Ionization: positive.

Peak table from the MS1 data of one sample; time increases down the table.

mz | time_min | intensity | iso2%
942.395 | 3.37 | 6.0e3 | -
126.994 | 3.37 | 4.7e3 | -
998.753 | 3.38 | 5.9e3 | -
257.135 | 3.38 | 4.9e3 | -
566.563 | 3.38 | 4.5e3 | -
341.131 | 3.38 | 4.4e3 | -
726.916 | 3.39 | 1.2e4 | -
727.167 | 3.39 | 1.0e4 | -
922.618 | 3.39 | 2.8e4 | -
755.239 | 3.39 | 2.3e4 | -
830.661 | 3.39 | 2.2e4 | -
922.396 | 3.39 | 2.1e4 | -
830.761 | 3.39 | 1.7e4 | -
726.666 | 3.39 | 6.6e3 | -
727.414 | 3.39 | 5.1e3 | -
923.174 | 3.39 | 4.5e3 | -
830.356 | 3.40 | 3.5e4 | -
830.561 | 3.40 | 3.3e4 | -
922.506 | 3.40 | 2.7e4 | -
922.842 | 3.40 | 1.5e4 | -
922.952 | 3.40 | 1.1e4 | -
425.188 | 3.40 | 6.2e3 | -
834.260 | 3.40 | 5.7e3 | -
926.720 | 3.40 | 4.8e3 | -
830.861 | 3.41 | 7.9e3 | -
199.187 | 3.41 | 4.8e3 | -
744.675 | 3.41 | 1.4e4 | -
744.926 | 3.41 | 9.0e3 | -
754.163 | 3.41 | 4.2e3 | -
203.064 | 3.43 | 1.8e4 | -
805.390 | 3.43 | 7.9e3 | -
126.991 | 3.43 | 4.9e3 | -
805.785 | 3.43 | 4.4e3 | -
324.175 | 3.44 | 9.9e3 | -
805.191 | 3.44 | 6.3e3 | -
273.955 | 3.44 | 5.1e3 | -
279.092 | 3.45 | 8.4e3 | -
648.539 | 3.47 | 5.5e3 | -
648.742 | 3.47 | 5.3e3 | -
469.431 | 3.47 | 5.3e3 | -
469.599 | 3.47 | 5.1e3 | -
218.974 | 3.48 | 4.2e3 | -
304.248 | 3.48 | 1.1e4 | -
229.139 | 3.48 | 5.3e3 | -
563.316 | 3.48 | 4.7e3 | -
229.142 | 3.49 | 5.0e3 | -
331.209 | 3.50 | 1.0e4 | -
98.984 | 3.51 | 4.8e3 | -
241.980 | 3.52 | 2.7e4 | -
88.953 | 3.52 | 2.3e4 | -
316.055 | 3.52 | 1.9e4 | -
318.877 | 3.52 | 1.4e4 | -
188.920 | 3.52 | 1.4e4 | -
231.907 | 3.52 | 8.9e3 | -
100.111 | 3.52 | 6.7e3 | -
280.094 | 3.52 | 5.5e3 | -
77.039 | 3.52 | 5.3e3 | -
192.940 | 3.52 | 4.8e3 | -
257.975 | 3.52 | 4.8e3 | -
255.945 | 3.53 | 1.7e4 | -
193.130 | 3.54 | 1.0e4 | -
257.979 | 3.54 | 4.2e3 | -
544.027 | 3.55 | 5.3e3 | -
543.778 | 3.55 | 4.5e3 | -
678.576 | 3.56 | 7.4e3 | -
678.773 | 3.56 | 6.6e3 | -
848.214 | 3.56 | 5.1e3 | -
847.964 | 3.56 | 5.0e3 | -
779.406 | 3.57 | 5.3e3 | -
90.526 | 3.58 | 4.3e3 | -
147.035 | 3.60 | 4.5e3 | -
695.882 | 3.60 | 2.0e4 | -
476.907 | 3.60 | 1.4e4 | -
706.872 | 3.60 | 9.5e3 | -
714.854 | 3.60 | 8.3e3 | -
613.344 | 3.60 | 7.4e3 | -
477.576 | 3.60 | 4.7e3 | -
236.168 | 3.61 | 6.2e3 | -
149.059 | 3.62 | 1.5e4 | -
295.049 | 3.62 | 6.0e3 | -
199.130 | 3.62 | 7.8e3 | -
217.104 | 3.62 | 7.1e3 | -
646.327 | 3.63 | 1.3e4 | -
646.576 | 3.63 | 1.8e4 | -
646.321 | 3.63 | 1.2e4 | -
312.151 | 3.63 | 5.5e3 | -
861.423 | 3.63 | 5.0e3 | -
273.951 | 3.63 | 4.6e3 | -
736.400 | 3.64 | 7.3e3 | -
234.203 | 3.65 | 4.7e3 | -
331.203 | 3.65 | 9.0e3 | -
156.041 | 3.66 | 1.0e4 | -
257.975 | 3.66 | 4.5e3 | -
218.974 | 3.66 | 4.5e3 | -
255.942 | 3.68 | 1.4e4 | -
884.479 | 3.68 | 9.3e3 | -
737.063 | 3.68 | 4.1e3 | -
737.402 | 3.68 | 1.2e4 | -
884.876 | 3.68 | 9.2e3 | -
737.236 | 3.68 | 9.0e3 | -
885.082 | 3.68 | 6.7e3 | -
236.999 | 3.69 | 5.6e3 | -
126.991 | 3.69 | 5.2e3 | -
73.532 | 3.69 | 4.1e3 | -
134.117 | 3.69 | 5.6e3 | -
273.955 | 3.70 | 5.3e3 | -
272.933 | 3.71 | 9.1e3 | -
218.151 | 3.71 | 6.9e3 | -
184.002 | 3.72 | 1.6e4 | -
255.945 | 3.74 | 1.5e4 | -
337.227 | 3.74 | 7.2e3 | -
257.975 | 3.74 | 4.4e3 | -
218.977 | 3.75 | 4.1e3 | -
273.951 | 3.75 | 4.6e3 | -
326.085 | 3.76 | 9.9e3 | 34
773.161 | 3.77 | 9.3e3 | -
773.419 | 3.77 | 8.9e3 | -
772.915 | 3.77 | 5.0e3 | -
946.502 | 3.77 | 4.4e3 | -
853.268 | 3.77 | 4.2e3 | -
913.890 | 3.78 | 3.5e4 | -
762.251 | 3.78 | 3.3e4 | -
914.494 | 3.78 | 2.8e4 | -
761.585 | 3.78 | 1.6e4 | -
914.694 | 3.78 | 1.4e4 | -
913.692 | 3.78 | 1.3e4 | -
768.238 | 3.78 | 1.1e4 | -
768.076 | 3.78 | 9.7e3 | -
762.579 | 3.78 | 9.2e3 | -
921.481 | 3.78 | 6.4e3 | -
922.082 | 3.78 | 5.6e3 | -
765.578 | 3.78 | 4.7e3 | -
765.409 | 3.78 | 4.1e3 | -
989.518 | 3.78 | 4.1e3 | -
921.685 | 3.78 | 8.5e3 | -
921.877 | 3.78 | 7.4e3 | -
768.569 | 3.78 | 6.9e3 | -
788.924 | 3.78 | 5.0e3 | -
658.638 | 3.78 | 4.6e3 | -
658.778 | 3.78 | 4.2e3 | -
301.074 | 3.79 | 4.1e3 | -
385.147 | 3.79 | 1.2e4 | -
255.945 | 3.80 | 1.4e4 | -
236.999 | 3.80 | 6.5e3 | -
273.955 | 3.80 | 4.6e3 | -
272.936 | 3.82 | 9.1e3 | -
204.174 | 3.82 | 6.0e3 | -
844.251 | 3.83 | 5.1e3 | -
844.452 | 3.83 | 4.7e3 | -
218.974 | 3.83 | 4.3e3 | -
872.224 | 3.83 | 4.3e3 | -
61.008 | 3.83 | 5.7e3 | -
315.178 | 3.83 | 5.3e3 | -
844.050 | 3.83 | 4.9e3 | -
279.092 | 3.84 | 8.0e3 | -
272.933 | 3.85 | 8.8e3 | -
237.002 | 3.85 | 5.4e3 | -
147.035 | 3.85 | 4.7e3 | -
199.187 | 3.85 | 5.0e3 | -
273.951 | 3.85 | 4.5e3 | -
866.873 | 3.86 | 7.4e3 | -
867.065 | 3.86 | 7.4e3 | -
866.670 | 3.86 | 7.3e3 | -
686.770 | 3.86 | 4.5e3 | -
353.231 | 3.87 | 6.4e3 | -
393.220 | 3.87 | 4.3e3 | -
168.024 | 3.87 | 4.5e3 | -
393.225 | 3.87 | 4.3e3 | -
714.719 | 3.88 | 4.9e3 | -
273.955 | 3.89 | 4.4e3 | -
272.936 | 3.90 | 8.5e3 | -
273.958 | 3.91 | 4.3e3 | -
655.357 | 3.93 | 5.8e3 | -
818.940 | 3.93 | 4.5e3 | -
699.130 | 3.93 | 4.4e3 | -
655.556 | 3.93 | 4.4e3 | -
908.987 | 3.93 | 4.1e3 | -
617.142 | 3.96 | 4.1e3 | -
760.576 | 3.97 | 5.0e3 | -
639.156 | 3.98 | 4.1e3 | -
650.162 | 3.99 | 5.1e3 | -
651.400 | 3.99 | 4.6e3 | -
649.912 | 3.99 | 4.3e3 | -
662.409 | 4.00 | 7.0e3 | -
662.155 | 4.00 | 5.5e3 | -
533.334 | 4.00 | 4.9e3 | -
660.918 | 4.00 | 4.5e3 | -
672.173 | 4.00 | 7.4e3 | -
673.162 | 4.00 | 5.7e3 | -
533.536 | 4.00 | 5.3e3 | -
542.535 | 4.00 | 4.3e3 | -
673.417 | 4.01 | 7.8e3 | -
671.921 | 4.01 | 5.7e3 | -
241.980 | 4.01 | 2.7e4 | -
188.920 | 4.01 | 1.5e4 | -
318.879 | 4.01 | 1.1e4 | -
231.908 | 4.01 | 8.7e3 | -
273.955 | 4.01 | 6.6e3 | -
280.095 | 4.01 | 5.2e3 | -
272.933 | 4.02 | 8.8e3 | -
551.145 | 4.02 | 8.4e3 | -
683.184 | 4.02 | 7.8e3 | -
684.418 | 4.02 | 7.8e3 | -
550.942 | 4.02 | 6.8e3 | -
550.153 | 4.02 | 6.7e3 | -
682.933 | 4.02 | 5.7e3 | -
551.344 | 4.02 | 5.7e3 | -
684.170 | 4.02 | 5.6e3 | -
552.135 | 4.02 | 5.2e3 | -
549.952 | 4.02 | 5.2e3 | -
552.335 | 4.02 | 4.1e3 | -
559.948 | 4.03 | 1.5e4 | -
694.184 | 4.03 | 1.2e4 | -
558.959 | 4.03 | 1.1e4 | -
695.426 | 4.03 | 1.0e4 | -
559.746 | 4.03 | 1.0e4 | -
560.152 | 4.03 | 9.9e3 | -
558.757 | 4.03 | 7.8e3 | -
693.935 | 4.03 | 7.4e3 | -
559.161 | 4.03 | 7.3e3 | -
695.174 | 4.03 | 7.2e3 | -
919.565 | 4.03 | 6.2e3 | -
561.146 | 4.03 | 6.0e3 | -
707.674 | 4.03 | 5.1e3 | -
921.220 | 4.03 | 4.4e3 | -
568.755 | 4.03 | 2.2e4 | -
567.761 | 4.03 | 1.5e4 | -
568.551 | 4.03 | 1.4e4 | -
705.193 | 4.03 | 1.3e4 | -
568.952 | 4.03 | 1.2e4 | -
567.965 | 4.03 | 1.1e4 | -
706.432 | 4.03 | 1.1e4 | -
567.563 | 4.03 | 9.8e3 | -
704.942 | 4.03 | 9.3e3 | -
569.547 | 4.03 | 8.8e3 | -
706.182 | 4.03 | 8.3e3 | -
569.156 | 4.03 | 7.2e3 | -
934.576 | 4.03 | 5.8e3 | -
570.730 | 4.03 | 5.0e3 | -
565.349 | 4.03 | 4.7e3 | -
577.554 | 4.04 | 2.2e4 | -
577.759 | 4.04 | 1.8e4 | -
569.947 | 4.04 | 9.3e3 | -
948.585 | 4.04 | 5.9e3 | -
574.156 | 4.04 | 5.7e3 | -
564.361 | 4.04 | 5.6e3 | -
574.356 | 4.04 | 4.7e3 | -
935.893 | 4.04 | 4.6e3 | -
933.907 | 4.04 | 4.6e3 | -
577.357 | 4.04 | 1.9e4 | -
576.571 | 4.04 | 1.9e4 | -
576.768 | 4.04 | 1.6e4 | -
716.198 | 4.04 | 1.5e4 | -
717.438 | 4.04 | 1.4e4 | -
576.365 | 4.04 | 1.2e4 | -
578.352 | 4.04 | 1.1e4 | -
578.755 | 4.04 | 1.1e4 | -
577.958 | 4.04 | 9.9e3 | -
715.952 | 4.04 | 9.8e3 | -
717.185 | 4.04 | 9.7e3 | -
718.679 | 4.04 | 7.3e3 | -
718.431 | 4.04 | 5.0e3 | -
573.364 | 4.04 | 4.6e3 | -
573.951 | 4.04 | 4.6e3 | -
579.747 | 4.04 | 4.2e3 | -
257.979 | 4.04 | 4.1e3 | -
585.373 | 4.05 | 2.5e4 | -
586.162 | 4.05 | 2.3e4 | -
586.566 | 4.05 | 2.1e4 | -
727.207 | 4.05 | 1.9e4 | -
585.577 | 4.05 | 1.7e4 | -
585.172 | 4.05 | 1.7e4 | -
587.558 | 4.05 | 1.4e4 | -
727.457 | 4.05 | 1.4e4 | -
587.155 | 4.05 | 1.3e4 | -
586.766 | 4.05 | 1.1e4 | -
728.195 | 4.05 | 1.0e4 | -
585.776 | 4.05 | 9.1e3 | -
727.707 | 4.05 | 7.9e3 | -
582.957 | 4.05 | 7.1e3 | -
965.244 | 4.05 | 7.1e3 | -
963.258 | 4.05 | 6.7e3 | -
729.440 | 4.05 | 5.5e3 | -
583.155 | 4.05 | 5.2e3 | -
588.538 | 4.05 | 5.2e3 | -
579.346 | 4.05 | 5.0e3 | -
414.337 | 4.05 | 5.0e3 | -
587.756 | 4.05 | 4.8e3 | -
582.754 | 4.05 | 4.8e3 | -
586.362 | 4.05 | 3.0e4 | -
739.459 | 4.05 | 1.5e4 | -
728.449 | 4.05 | 1.4e4 | -
594.579 | 4.05 | 9.6e3 | -
729.691 | 4.05 | 6.9e3 | -
596.560 | 4.05 | 6.0e3 | -
965.579 | 4.05 | 5.9e3 | -
591.962 | 4.05 | 5.8e3 | -
595.768 | 4.05 | 5.7e3 | -
596.942 | 4.05 | 5.5e3 | -
591.563 | 4.05 | 4.8e3 | -
964.922 | 4.05 | 4.2e3 | -
733.953 | 4.05 | 4.1e3 | -
722.947 | 4.05 | 4.1e3 | -
595.170 | 4.06 | 3.5e4 | -
594.179 | 4.06 | 2.9e4 | -
595.371 | 4.06 | 2.8e4 | -
594.970 | 4.06 | 2.4e4 | -
594.378 | 4.06 | 2.3e4 | -
596.162 | 4.06 | 2.1e4 | -
738.214 | 4.06 | 2.1e4 | -
593.976 | 4.06 | 1.8e4 | -
596.362 | 4.06 | 1.7e4 | -
595.961 | 4.06 | 1.4e4 | -
737.964 | 4.06 | 1.2e4 | -
738.716 | 4.06 | 8.5e3 | -
740.695 | 4.06 | 8.2e3 | -
591.763 | 4.06 | 7.7e3 | -
739.951 | 4.06 | 7.2e3 | -
977.938 | 4.06 | 7.0e3 | -
980.259 | 4.06 | 6.5e3 | -
604.572 | 4.06 | 6.2e3 | -
979.588 | 4.06 | 5.8e3 | -
597.353 | 4.06 | 4.7e3 | -
604.176 | 4.06 | 3.4e4 | -
603.775 | 4.06 | 3.4e4 | -
603.184 | 4.06 | 2.7e4 | -
602.781 | 4.06 | 2.2e4 | -
749.221 | 4.06 | 2.0e4 | -
750.458 | 4.06 | 1.9e4 | -
604.769 | 4.06 | 1.8e4 | -
605.169 | 4.06 | 1.8e4 | -
604.375 | 4.06 | 1.5e4 | -
748.970 | 4.06 | 1.4e4 | -
603.385 | 4.06 | 1.3e4 | -
750.209 | 4.06 | 1.3e4 | -
739.205 | 4.06 | 1.1e4 | -
605.369 | 4.06 | 9.6e3 | -
599.576 | 4.06 | 9.6e3 | -
751.702 | 4.06 | 9.2e3 | -
992.608 | 4.06 | 8.5e3 | -
600.568 | 4.06 | 7.9e3 | -
590.768 | 4.06 | 7.0e3 | -
994.265 | 4.06 | 6.9e3 | -
600.766 | 4.06 | 6.8e3 | -
751.949 | 4.06 | 6.6e3 | -
599.778 | 4.06 | 6.5e3 | -
600.365 | 4.06 | 6.3e3 | -
606.151 | 4.06 | 5.9e3 | -
506.316 | 4.06 | 4.4e3 | -
744.961 | 4.06 | 4.4e3 | -
611.989 | 4.07 | 3.4e4 | -
613.184 | 4.07 | 2.3e4 | -
612.190 | 4.07 | 1.9e4 | -
608.380 | 4.07 | 1.1e4 | -
608.581 | 4.07 | 8.9e3 | -
761.968 | 4.07 | 8.6e3 | -
605.959 | 4.07 | 7.0e3 | -
609.170 | 4.07 | 6.8e3 | -
613.378 | 4.07 | 6.7e3 | -
514.314 | 4.07 | 6.5e3 | -
624.975 | 4.07 | 5.7e3 | -
616.757 | 4.07 | 5.0e3 | -
603.579 | 4.07 | 5.0e3 | -
598.167 | 4.07 | 4.6e3 | -
601.766 | 4.07 | 4.3e3 | -
612.580 | 4.07 | 3.3e4 | -
613.771 | 4.07 | 2.9e4 | -
611.591 | 4.07 | 2.6e4 | -
760.229 | 4.07 | 2.3e4 | -
772.474 | 4.07 | 2.2e4 | -
613.973 | 4.07 | 2.1e4 | -
761.461 | 4.07 | 2.0e4 | -
613.573 | 4.07 | 1.8e4 | -
761.720 | 4.07 | 1.7e4 | -
759.971 | 4.07 | 1.3e4 | -
772.217 | 4.07 | 1.2e4 | -
614.174 | 4.07 | 9.8e3 | -
513.654 | 4.07 | 9.6e3 | -
609.572 | 4.07 | 8.9e3 | -
514.482 | 4.07 | 8.1e3 | -
616.985 | 4.07 | 7.5e3 | -
513.821 | 4.07 | 6.6e3 | -
515.148 | 4.07 | 6.1e3 | -
614.954 | 4.07 | 6.0e3 | -
515.308 | 4.07 | 5.6e3 | -
617.756 | 4.07 | 4.4e3 | -
621.388 | 4.08 | 3.6e4 | -
622.576 | 4.08 | 3.2e4 | -
620.391 | 4.08 | 3.0e4 | -
622.777 | 4.08 | 2.5e4 | -
621.981 | 4.08 | 2.4e4 | -
622.379 | 4.08 | 2.4e4 | -
620.991 | 4.08 | 2.1e4 | -
770.977 | 4.08 | 1.4e4 | -
521.822 | 4.08 | 1.4e4 | -
520.991 | 4.08 | 1.3e4 | -
781.992 | 4.08 | 1.3e4 | -
618.181 | 4.08 | 1.2e4 | -
771.736 | 4.08 | 1.2e4 | -
521.654 | 4.08 | 1.1e4 | -
